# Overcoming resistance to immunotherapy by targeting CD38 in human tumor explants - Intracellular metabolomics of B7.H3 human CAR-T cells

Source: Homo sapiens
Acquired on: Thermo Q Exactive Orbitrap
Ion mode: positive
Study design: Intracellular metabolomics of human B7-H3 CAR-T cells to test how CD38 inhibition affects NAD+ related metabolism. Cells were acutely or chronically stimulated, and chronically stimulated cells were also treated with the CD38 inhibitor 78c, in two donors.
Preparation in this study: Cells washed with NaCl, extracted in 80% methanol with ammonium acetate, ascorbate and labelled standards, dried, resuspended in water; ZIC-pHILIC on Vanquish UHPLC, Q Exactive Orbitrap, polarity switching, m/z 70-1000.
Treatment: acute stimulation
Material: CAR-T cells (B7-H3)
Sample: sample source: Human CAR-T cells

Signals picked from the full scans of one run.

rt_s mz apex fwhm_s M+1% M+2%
458 206.090 3.8e5 21 - -
458 256.136 3.1e5 13 - -
458 138.103 3.1e5 25 - -
458 233.135 2.9e5 16 - -
460 127.076 2.9e6 14 - -
460 156.075 2.8e6 13 - -
460 123.044 1.7e6 14 - -
460 454.178 1.4e6 12 17 -
460 144.096 1.0e6 14 - -
460 147.044 9.8e5 14 - -
460 303.082 8.0e5 16 - -
460 230.066 7.4e5 17 - -
460 128.071 5.6e5 12 - -
460 227.055 4.9e5 21 - -
460 327.130 4.7e5 65 - -
460 101.069 4.5e5 13 - -
460 220.076 3.9e5 10 - -
460 326.124 3.0e5 20 - -
461 285.058 2.4e6 21 - -
461 146.081 1.1e6 15 - -
461 344.135 1.1e6 17 22 -
461 153.066 9.4e5 19 - -
461 287.135 8.2e5 29 - -
461 194.113 5.1e5 10 - -
461 319.064 3.7e5 23 - -
461 261.061 3.5e5 22 - -
462 182.093 8.4e5 19 - -
462 366.140 4.0e5 19 - -
462 190.051 2.9e5 69 - -
463 172.061 5.8e5 28 - -
464 137.071 2.6e6 25 - -
464 156.075 1.4e6 10 - -
464 200.103 8.3e5 27 - -
464 377.119 3.7e5 19 - -
464 190.035 3.5e5 15 - -
464 356.157 3.1e5 67 - -
465 302.135 6.0e5 35 - -
467 230.027 4.6e5 12 - -
467 328.124 3.9e5 16 - -
467 294.082 2.9e5 19 - -
468 162.057 8.3e5 7 - -
468 153.114 7.6e5 19 - -
468 178.123 4.4e5 60 - -
468 299.086 3.4e5 30 - -
469 162.118 2.4e6 14 - -
469 162.168 1.1e6 13 - -
469 162.124 6.9e5 12 - -
469 201.051 6.6e5 20 - -
469 338.146 6.0e5 27 - -
469 231.062 4.0e5 17 - -
469 186.088 2.9e5 22 - -
470 274.140 1.1e6 15 - -
470 102.091 7.2e5 12 - -
470 103.039 4.2e5 19 - -
470 146.112 3.3e5 13 - -
471 233.113 9.6e5 36 - -
471 390.104 3.9e5 30 - -
471 115.050 3.1e5 15 - -
472 236.014 2.2e6 31 - -
472 163.110 1.8e6 14 - -
472 338.099 3.5e5 20 - -
472 98.071 3.3e5 15 - -
472 379.122 3.1e5 9 - -
474 257.027 8.5e5 15 - -
474 172.116 6.1e5 152 - -
474 235.081 2.9e5 60 - -
475 86.060 9.5e5 57 - -
475 81.045 7.9e5 161 - -
475 173.137 4.3e5 37 - -
475 139.018 3.0e5 73 - -
476 144.982 2.3e6 32 - -
476 141.066 2.2e6 31 9 -
476 263.124 2.1e6 13 11 -
476 170.129 2.1e6 24 - -
476 209.060 1.7e6 13 - -
476 172.024 4.7e5 14 - -
476 319.114 3.2e5 36 - -
477 449.040 3.0e5 27 - -
477 485.192 3.0e5 13 - -
478 276.091 9.0e5 21 - -
478 275.101 5.4e5 19 - -
479 222.098 5.8e5 21 - -
479 254.114 5.1e5 27 - -
479 296.086 4.7e5 17 - -
479 251.988 4.2e5 31 - -
479 186.096 4.1e5 31 - -
479 318.130 3.9e5 19 - -
480 218.114 6.5e5 34 - -
480 191.103 2.9e5 23 - -
482 156.102 3.4e5 19 - -
482 240.108 3.1e5 9 - -
483 261.121 4.2e5 62 - -
484 173.056 2.6e6 15 6 -
484 329.062 1.4e6 10 - -
484 202.071 1.1e6 21 - -
484 211.012 8.7e5 13 - -
484 351.044 5.6e5 9 - -
484 290.099 3.2e5 12 - -
485 292.114 7.1e5 14 - -
485 207.098 6.0e5 15 - -
